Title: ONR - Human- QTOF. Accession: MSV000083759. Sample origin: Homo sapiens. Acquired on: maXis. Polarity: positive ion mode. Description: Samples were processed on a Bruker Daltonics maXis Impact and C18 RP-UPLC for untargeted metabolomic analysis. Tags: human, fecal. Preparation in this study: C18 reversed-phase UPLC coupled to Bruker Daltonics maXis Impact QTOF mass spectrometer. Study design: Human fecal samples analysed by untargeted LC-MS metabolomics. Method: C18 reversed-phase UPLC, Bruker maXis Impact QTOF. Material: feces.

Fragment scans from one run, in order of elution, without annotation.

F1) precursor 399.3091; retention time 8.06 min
• 283.261   4.6
• 311.295   11.1
• 399.310   100.0

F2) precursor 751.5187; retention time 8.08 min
• 750.454   2.1
• 751.386   1.8
• 751.518   100.0

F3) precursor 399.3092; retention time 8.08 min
• 128.953   3.5
• 164.922   3.1
• 209.081   3.2
• 283.260   4.5
• 311.294   10.0
• 312.300   3.5
• 399.307   100.0

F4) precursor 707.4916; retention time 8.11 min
• 80.951   1.6
• 359.287   1.6
• 707.490   100.0

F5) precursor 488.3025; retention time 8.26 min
• 263.047   47.3
• 264.049   6.0
• 319.110   93.3
• 320.113   18.0
• 375.172   100.0
• 376.175   21.7
• 377.181   5.0
• 431.233   12.3
• 432.234   6.3

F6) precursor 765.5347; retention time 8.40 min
• 221.139   2.7
• 765.534   100.0

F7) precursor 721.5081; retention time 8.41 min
• 199.108   2.8
• 217.080   4.2
• 719.443   3.6
• 721.507   100.0

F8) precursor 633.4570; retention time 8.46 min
• 203.178   2.3
• 519.264   4.2
• 633.455   100.0

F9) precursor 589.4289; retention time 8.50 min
• 81.072   3.0
• 262.917   2.8
• 411.361   16.4
• 412.370   4.4
• 519.267   6.0
• 558.018   4.8
• 587.543   14.5
• 589.429   100.0

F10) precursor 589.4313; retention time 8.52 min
• 80.951   3.6
• 411.362   24.1
• 412.364   6.6
• 505.223   3.3
• 519.257   12.2
• 558.015   7.1
• 587.550   32.1
• 589.430   100.0

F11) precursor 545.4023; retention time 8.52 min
• 158.965   2.7
• 545.403   100.0

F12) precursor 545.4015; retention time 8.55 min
• 545.401   100.0

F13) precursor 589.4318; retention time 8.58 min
• 409.171   3.9
• 519.266   4.3
• 586.042   5.0
• 587.547   54.7
• 589.426   100.0

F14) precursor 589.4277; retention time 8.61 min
• 387.193   6.7
• 409.174   6.4
• 587.548   67.5
• 589.429   100.0

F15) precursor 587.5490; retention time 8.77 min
• 475.985   4.8
• 558.008   6.9
• 585.418   5.3
• 587.548   100.0

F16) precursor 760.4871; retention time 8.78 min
• 759.015   4.7
• 760.487   100.0

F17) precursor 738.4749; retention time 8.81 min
• 133.085   2.8
• 735.455   3.2
• 735.511   3.3
• 736.517   3.8
• 738.474   100.0

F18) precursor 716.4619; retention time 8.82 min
• 177.112   2.4
• 716.460   100.0

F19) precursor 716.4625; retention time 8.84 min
• 121.029   2.5
• 716.462   100.0

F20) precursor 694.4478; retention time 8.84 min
• 133.084   2.3
• 177.113   1.8
• 691.490   4.2
• 692.495   2.5
• 694.446   100.0

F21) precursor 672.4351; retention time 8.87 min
• 133.086   1.4
• 177.108   1.2
• 200.947   1.2
• 669.420   1.6
• 672.435   100.0

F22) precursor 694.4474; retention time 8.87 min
• 209.080   1.9
• 691.498   18.9
• 692.498   13.2
• 694.448   100.0

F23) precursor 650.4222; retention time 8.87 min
• 133.087   1.8
• 647.470   2.3
• 648.482   2.7
• 650.421   100.0

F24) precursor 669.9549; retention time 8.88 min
• 283.272   29.9
• 311.294   100.0
• 312.301   31.7
• 668.406   32.0

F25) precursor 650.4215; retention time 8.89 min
• 87.045   1.2
• 89.060   1.3
• 133.085   2.4
• 297.279   1.3
• 647.466   17.6
• 648.421   1.9
• 648.474   5.1
• 650.421   100.0

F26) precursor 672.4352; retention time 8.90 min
• 115.964   1.6
• 181.081   1.8
• 669.414   1.7
• 672.433   100.0

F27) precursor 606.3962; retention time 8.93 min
• 89.059   3.0
• 133.088   1.4
• 216.927   1.8
• 282.277   1.0
• 283.264   1.3
• 603.445   15.2
• 604.364   1.1
• 604.450   8.8
• 606.395   100.0

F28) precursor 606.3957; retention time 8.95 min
• 97.101   1.7
• 123.042   1.3
• 133.085   2.1
• 283.263   1.6
• 385.225   1.3
• 603.329   1.6
• 603.444   18.5
• 604.450   10.1
• 606.394   100.0

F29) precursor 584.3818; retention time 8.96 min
• 209.081   1.2
• 283.259   1.3
• 309.125   1.1
• 377.222   1.1
• 558.012   1.8
• 581.444   1.2
• 584.382   100.0

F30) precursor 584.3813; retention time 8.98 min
• 237.110   1.7
• 581.368   2.3
• 584.383   100.0
